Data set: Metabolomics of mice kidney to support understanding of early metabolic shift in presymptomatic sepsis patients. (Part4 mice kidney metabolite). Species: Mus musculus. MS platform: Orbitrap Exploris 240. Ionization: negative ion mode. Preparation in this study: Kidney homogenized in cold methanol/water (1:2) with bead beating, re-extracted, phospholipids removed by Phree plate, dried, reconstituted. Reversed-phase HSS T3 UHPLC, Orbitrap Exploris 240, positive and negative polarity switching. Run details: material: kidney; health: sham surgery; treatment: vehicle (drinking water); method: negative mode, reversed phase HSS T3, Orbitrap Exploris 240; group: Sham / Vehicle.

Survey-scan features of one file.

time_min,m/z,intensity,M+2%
1.53,228.846,1.3e5,-
1.53,199.805,1.3e5,-
1.53,161.850,1.3e5,-
1.53,163.847,1.2e5,-
1.53,148.879,1.1e5,-
1.53,209.834,1.1e5,-
1.53,159.869,1.1e5,-
1.53,257.819,1.0e5,-
1.53,255.822,1.0e5,-
1.53,230.843,9.0e4,-
1.53,187.873,6.9e4,-
1.53,134.988,6.7e4,-
1.54,206.973,5.4e5,-
1.54,217.866,5.0e5,-
1.54,207.931,4.0e5,-
1.54,116.929,2.7e5,-
1.54,129.936,2.5e5,-
1.54,271.105,2.3e5,-
1.54,137.899,2.3e5,-
1.54,197.902,2.0e5,-
1.54,163.941,1.2e5,-
1.54,144.923,1.0e5,-
1.54,302.055,9.9e4,-
1.54,173.926,9.7e4,-
1.54,229.874,9.1e4,-
1.54,209.067,9.1e4,-
1.54,85.947,8.4e4,-
1.54,219.863,8.3e4,-
1.54,129.867,7.5e4,-
1.54,248.904,6.9e4,-
1.54,123.902,6.2e4,-
1.55,257.126,5.4e5,-
1.55,100.934,5.1e5,-
1.55,130.062,4.9e5,-
1.55,303.131,1.6e5,-
1.55,287.136,1.5e5,-
1.55,101.941,1.5e5,-
1.55,170.941,1.4e5,-
1.55,216.099,1.4e5,-
1.55,272.027,1.1e5,-
1.55,233.078,1.1e5,-
1.55,203.067,1.0e5,-
1.55,143.936,8.6e4,-
1.55,277.937,7.7e4,-
1.55,337.039,7.0e4,-
1.55,274.985,7.0e4,-
1.55,336.091,6.1e4,-
1.55,347.072,5.9e4,-
1.56,287.002,4.8e5,-
1.56,191.020,4.5e5,-
1.56,129.019,4.3e5,-
1.56,87.009,3.6e5,-
1.56,111.009,3.4e5,-
1.56,142.999,3.2e5,-
1.56,189.088,2.9e5,-
1.56,208.986,2.9e5,-
1.56,355.009,2.8e5,-
1.56,162.982,2.7e5,-
1.56,229.048,1.9e5,-
1.56,274.105,1.9e5,-
1.56,377.049,1.3e5,-
1.56,85.030,1.1e5,-
1.56,210.983,9.3e4,-
1.56,128.035,8.3e4,-
1.56,288.935,7.8e4,-
1.56,191.050,5.9e4,-
1.57,315.885,5.1e5,-
1.57,254.015,3.5e5,-
1.57,317.882,2.8e5,-
1.57,102.949,2.7e5,-
1.57,325.913,1.4e5,-
1.57,289.937,1.4e5,-
1.57,279.908,1.3e5,-
1.57,103.004,5.9e4,-
1.58,134.865,2.5e5,-
1.58,253.131,1.5e5,-
1.58,136.863,1.1e5,-
1.60,71.014,2.7e5,-
1.60,274.025,1.9e5,-
1.60,232.939,1.3e5,-
1.60,325.041,6.8e4,-
1.61,227.937,1.6e5,-
1.61,320.955,1.2e5,-
1.61,119.035,1.2e5,-
1.61,319.947,9.9e4,-
1.61,222.910,8.8e4,-
1.61,159.011,8.8e4,-
1.61,289.018,6.9e4,-
1.61,161.006,6.8e4,-
1.61,390.870,6.7e4,-
1.61,230.913,6.6e4,-
1.61,72.993,6.2e4,-
1.61,183.947,6.1e4,-
1.62,387.114,6.0e4,-
1.63,275.089,3.0e5,-
1.63,221.902,2.9e5,-
1.63,207.051,2.3e5,-
1.63,257.879,1.7e5,-
1.63,215.937,1.2e5,-
1.63,245.125,1.1e5,-
1.63,259.876,1.1e5,-
1.63,177.913,8.1e4,-
1.64,315.885,1.1e5,-
1.66,317.881,6.4e4,-
1.67,219.845,1.8e5,-
1.67,255.822,1.3e5,-
1.67,257.819,1.3e5,-
1.67,221.842,1.2e5,-
1.67,170.833,7.0e4,-
1.67,173.093,6.6e4,-
1.68,195.811,1.4e5,-
1.68,287.926,1.1e5,-
1.68,199.805,8.5e4,-
1.68,289.923,7.4e4,-
1.69,301.152,1.8e5,-
1.69,187.874,1.3e5,-
1.71,197.808,1.7e5,-
1.71,144.923,1.5e5,-
1.71,129.867,1.1e5,-
1.71,119.908,9.0e4,-
1.71,228.846,6.8e4,-
1.71,101.934,6.7e4,-
1.72,207.837,4.7e5,30
1.72,205.840,4.4e5,-
1.72,116.929,2.7e5,-
1.72,161.850,1.9e5,-
1.72,163.847,1.8e5,-
1.72,173.926,1.2e5,-
1.72,270.911,1.1e5,-
1.72,227.937,1.0e5,-
1.72,213.873,8.1e4,-
1.72,265.890,7.5e4,-
1.72,275.919,6.8e4,-
1.72,272.908,6.2e4,-
1.73,197.902,3.5e5,-
1.73,199.899,1.2e5,-
1.73,153.913,1.0e5,-
1.73,283.856,6.5e4,-
1.74,102.949,2.6e5,-
1.76,145.014,1.9e5,-
1.76,101.024,1.5e5,-
1.76,219.863,1.4e5,-
1.76,269.879,1.3e5,-
1.76,279.908,1.0e5,31
1.76,289.937,1.0e5,-
1.76,201.136,1.0e5,-
1.76,189.871,9.4e4,-
1.76,148.879,8.0e4,-
1.76,271.876,7.8e4,-
1.76,303.913,6.6e4,-
1.77,293.885,9.9e4,-
1.77,238.875,9.5e4,-
1.77,223.901,9.4e4,-
1.77,165.844,6.1e4,-
1.77,207.924,5.9e4,-
1.79,230.115,1.7e5,-
1.79,229.874,1.5e5,-
1.79,179.936,1.2e5,-
1.79,511.793,9.1e4,-
1.79,465.787,8.4e4,9
1.79,180.973,8.2e4,-
1.79,248.904,6.9e4,-
1.79,102.934,6.8e4,-
1.80,233.930,1.3e5,-
1.80,261.109,1.0e5,-
1.81,223.109,8.0e4,-
1.81,350.981,6.5e4,-
1.82,299.136,1.8e5,-
1.82,361.010,1.1e5,-
1.82,251.115,9.5e4,-
1.82,307.000,8.3e4,-
1.82,432.084,8.1e4,-
1.82,258.999,7.1e4,-
1.82,232.041,6.4e4,-
1.82,253.970,6.3e4,-
1.84,89.024,4.6e5,-
1.84,419.933,4.0e5,-
1.84,403.141,3.6e5,-
1.84,270.010,3.5e5,-
1.84,400.055,3.5e5,-
1.84,262.003,3.4e5,7
1.84,449.147,3.1e5,-
1.84,446.061,3.1e5,-
1.84,250.965,2.4e5,-
1.84,251.973,2.0e5,-
1.84,330.072,1.9e5,-
1.84,349.119,1.5e5,-
1.84,373.927,1.4e5,-
1.84,143.935,1.1e5,-
1.84,286.062,1.1e5,-
1.84,653.939,1.1e5,-
1.84,303.005,1.0e5,-
1.84,517.134,1.0e5,-
1.84,278.049,1.0e5,-
1.84,241.945,1.0e5,-
1.84,491.006,9.3e4,-
1.84,242.015,8.4e4,-
1.84,324.036,8.2e4,-
1.84,103.920,8.0e4,-
1.84,345.045,8.0e4,-
1.84,198.994,7.8e4,-
1.84,208.972,6.9e4,-
1.84,89.941,6.9e4,-
1.84,349.058,6.3e4,-
1.84,243.942,6.0e4,-
1.85,328.982,2.2e5,-
1.85,240.937,1.8e5,-
1.85,242.934,1.2e5,-
1.85,582.866,8.6e4,-
1.85,318.953,8.2e4,-
1.85,374.987,8.0e4,-
1.85,252.962,7.9e4,-
1.86,278.910,7.5e4,-
1.86,276.913,7.4e4,-
1.86,158.908,6.3e4,-
1.87,299.919,6.0e4,-
1.88,101.941,1.4e5,-
1.88,549.168,7.6e4,-
1.88,303.913,6.4e4,-
1.89,102.949,2.5e5,-
1.89,329.147,6.4e4,-
1.91,337.997,5.3e5,31
1.91,348.026,4.8e5,-
1.91,173.093,3.5e5,-
1.91,304.869,2.2e5,-
1.91,348.859,2.1e5,-
1.91,303.029,1.5e5,-
1.91,291.992,1.4e5,-
1.91,331.962,1.1e5,-
1.91,305.029,1.1e5,-
1.91,286.026,9.9e4,-
1.91,302.021,9.7e4,-
1.91,293.000,9.1e4,-
1.91,274.859,8.2e4,-
1.91,325.973,7.5e4,-
1.92,332.110,1.5e5,-
1.92,272.173,1.0e5,-
1.92,339.838,7.0e4,42
1.93,160.842,3.7e5,-
1.93,162.839,3.5e5,-
1.93,272.958,1.4e5,-
1.93,304.984,1.1e5,-
1.93,258.979,1.1e5,-
1.93,271.141,9.1e4,-
1.93,463.923,9.0e4,-
1.93,183.848,7.2e4,-
1.93,187.861,6.0e4,-
1.94,132.868,3.0e5,-
1.94,285.120,1.3e5,-
1.94,164.836,1.2e5,-
1.94,128.035,1.0e5,-
1.94,178.018,1.0e5,-
1.94,126.881,9.2e4,-
1.94,170.833,8.3e4,-
1.94,305.992,7.3e4,-
1.94,256.955,6.6e4,-
1.94,128.878,6.3e4,-
1.94,284.927,6.3e4,-
1.94,168.836,6.0e4,-
1.95,255.822,1.4e5,-
1.95,333.121,8.3e4,-
1.96,219.845,2.1e5,-
1.96,221.842,1.5e5,-
1.96,257.819,1.4e5,-
1.96,244.167,1.1e5,-
1.98,261.109,2.1e5,-
1.98,197.808,1.8e5,-
1.99,129.936,2.9e5,-
1.99,209.834,1.8e5,-
1.99,144.923,1.4e5,-
1.99,195.811,1.4e5,-
1.99,173.926,1.3e5,-
1.99,119.908,9.7e4,-
1.99,85.947,9.6e4,-
1.99,355.910,9.4e4,-
1.99,353.913,9.1e4,-
1.99,228.846,8.3e4,-
1.99,199.805,8.3e4,-
1.99,340.943,8.1e4,-
1.99,321.931,7.1e4,-
1.99,274.104,7.1e4,-
1.99,101.934,6.5e4,-
2.00,207.837,5.4e5,-
2.00,163.847,2.3e5,-
2.00,163.941,1.7e5,-
2.00,219.863,1.5e5,-
2.00,129.867,1.3e5,-
2.00,123.902,1.2e5,-
2.00,238.875,1.2e5,-
2.00,189.870,9.9e4,-
2.00,123.878,8.7e4,-
2.00,223.902,8.3e4,-
2.00,213.873,8.3e4,-
2.00,133.907,8.1e4,-
2.00,148.879,8.0e4,-
2.00,293.885,7.9e4,-
2.00,248.904,7.0e4,-
2.00,265.890,7.0e4,-
2.00,91.912,6.8e4,-
2.00,283.856,6.2e4,-
2.01,197.902,4.1e5,-
2.01,89.024,3.9e5,-
2.01,199.899,1.4e5,-
2.01,153.913,1.1e5,-
2.01,511.792,9.5e4,-
2.01,465.787,7.5e4,15
2.01,275.918,7.2e4,-
2.01,231.871,7.0e4,-
2.02,132.868,3.5e5,-
2.02,134.865,2.9e5,-
2.02,155.874,2.0e5,-
2.02,229.874,1.9e5,-
2.02,157.872,1.2e5,-
2.02,136.863,1.1e5,-
2.02,307.856,9.6e4,-
2.02,239.903,9.6e4,-
2.02,180.900,9.0e4,-
2.02,170.871,8.9e4,-
2.02,336.859,8.4e4,-
2.02,134.988,8.3e4,-
2.02,136.910,8.2e4,-
2.02,172.868,6.0e4,-
2.04,205.840,5.3e5,-
2.04,161.850,2.1e5,-
2.04,187.874,1.5e5,-
2.04,143.884,7.3e4,-
2.04,165.844,6.7e4,-
2.07,99.926,4.4e5,-
2.07,116.929,2.8e5,-
2.07,201.957,2.7e5,-
2.07,174.963,2.5e5,-
2.07,157.968,1.9e5,-
2.07,171.968,1.1e5,-
2.07,127.957,1.0e5,-
2.09,225.957,4.6e5,-
2.09,263.009,6.9e4,-
2.09,175.961,6.2e4,-
2.10,232.976,4.8e5,30
2.10,229.952,4.1e5,10
2.10,188.949,3.7e5,-
2.10,183.947,3.3e5,-
2.10,227.973,3.2e5,65
2.10,87.009,2.6e5,-
2.10,221.012,2.4e5,-
2.10,203.014,2.3e5,-
2.10,201.038,2.0e5,-
2.10,71.014,1.9e5,-
2.10,233.947,1.7e5,-
2.10,375.918,1.1e5,-
2.10,311.009,8.1e4,-
2.10,196.957,8.0e4,-
2.10,455.948,7.9e4,-
2.10,203.087,6.6e4,-
2.10,312.008,6.5e4,-
2.10,218.982,6.5e4,-
2.10,236.971,6.5e4,-
2.11,268.978,4.0e5,10
2.11,187.978,3.1e5,-
2.11,144.959,2.3e5,-
2.11,185.963,1.9e5,-
2.11,464.942,1.5e5,-
2.11,376.926,1.3e5,-
2.11,133.014,9.3e4,-
2.11,390.906,9.2e4,-
2.11,240.983,8.5e4,-
2.11,189.957,8.4e4,-
2.11,267.982,7.1e4,-
2.11,410.887,6.0e4,-
2.12,346.880,2.1e5,-
2.12,420.916,1.6e5,-
2.12,415.231,1.2e5,-
2.12,115.021,1.0e5,-
2.12,143.952,7.0e4,-
2.13,332.900,1.3e5,-
2.13,392.885,7.6e4,-
2.13,214.897,6.3e4,-
2.13,267.944,6.2e4,-
2.14,178.920,3.2e5,-
2.14,134.865,2.4e5,-
2.14,136.863,9.9e4,-
2.14,180.917,9.7e4,-
2.14,186.923,8.4e4,-
2.14,377.897,7.7e4,-
2.16,160.842,1.6e5,-
2.17,244.130,1.4e5,-
2.17,262.909,8.9e4,-
2.17,179.928,7.2e4,-
2.17,256.911,6.6e4,-
2.17,334.880,6.4e4,-
2.18,223.918,1.6e5,-
2.18,171.896,6.2e4,-
2.18,260.909,6.1e4,-
2.19,213.889,3.3e5,-
2.19,215.886,2.4e5,-
2.19,169.899,9.8e4,-
2.19,146.046,6.9e4,-
2.20,343.981,6.7e4,-
2.20,173.093,6.2e4,-
2.21,341.984,1.1e5,-
2.21,352.013,6.3e4,-
